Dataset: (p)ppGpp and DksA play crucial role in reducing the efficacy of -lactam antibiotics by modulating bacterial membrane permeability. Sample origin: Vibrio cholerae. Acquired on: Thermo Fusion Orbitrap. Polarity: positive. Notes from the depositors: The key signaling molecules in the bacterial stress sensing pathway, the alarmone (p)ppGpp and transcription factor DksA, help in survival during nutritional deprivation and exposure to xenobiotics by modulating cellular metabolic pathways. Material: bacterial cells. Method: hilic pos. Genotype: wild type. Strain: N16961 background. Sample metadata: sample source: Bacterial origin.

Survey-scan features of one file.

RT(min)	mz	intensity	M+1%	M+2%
0.90	389.0948	6.2e4	-	-
0.90	357.2402	6.0e4	-	-
0.90	406.2337	5.5e4	-	-
0.90	401.2665	5.2e4	-	-
0.90	576.3777	3.7e4	-	-
0.93	732.5178	7.9e4	35	-
0.93	548.3465	7.8e4	-	-
0.93	787.4900	7.5e4	52	-
0.93	592.3724	7.2e4	-	-
0.93	539.2763	5.2e4	-	-
0.93	708.5169	3.7e4	-	-
0.93	769.4992	3.3e4	-	-
0.96	805.5696	8.1e4	-	-
0.96	750.5273	5.9e4	-	-
0.96	706.5020	5.7e4	42	-
0.96	743.4839	5.1e4	39	-
0.96	589.5189	4.9e4	52	-
0.96	696.4899	4.3e4	-	-
0.96	762.5279	3.2e4	-	-
0.96	777.5390	2.8e4	-	-
0.99	733.4416	5.5e4	53	-
0.99	684.4805	4.1e4	-	-
0.99	771.4787	2.1e4	-	-
0.99	731.4264	2.0e4	-	-
1.02	536.1654	8.0e4	-	-
1.05	530.3475	7.1e4	-	-
1.08	690.5065	8.7e4	31	-
1.08	596.5978	8.5e4	-	-
1.08	393.7463	8.0e4	-	-
1.08	507.2706	7.1e4	-	-
1.08	662.4753	6.4e4	-	-
1.08	390.2395	5.6e4	-	-
1.08	430.2097	4.5e4	-	-
1.11	796.5694	9.1e4	-	-
1.11	780.5388	8.2e4	-	-
1.11	803.0535	5.6e4	-	-
1.11	758.5263	5.5e4	-	-
1.14	114.8928	8.5e4	-	-
1.14	286.1801	7.1e4	-	-
1.14	228.1959	6.3e4	-	-
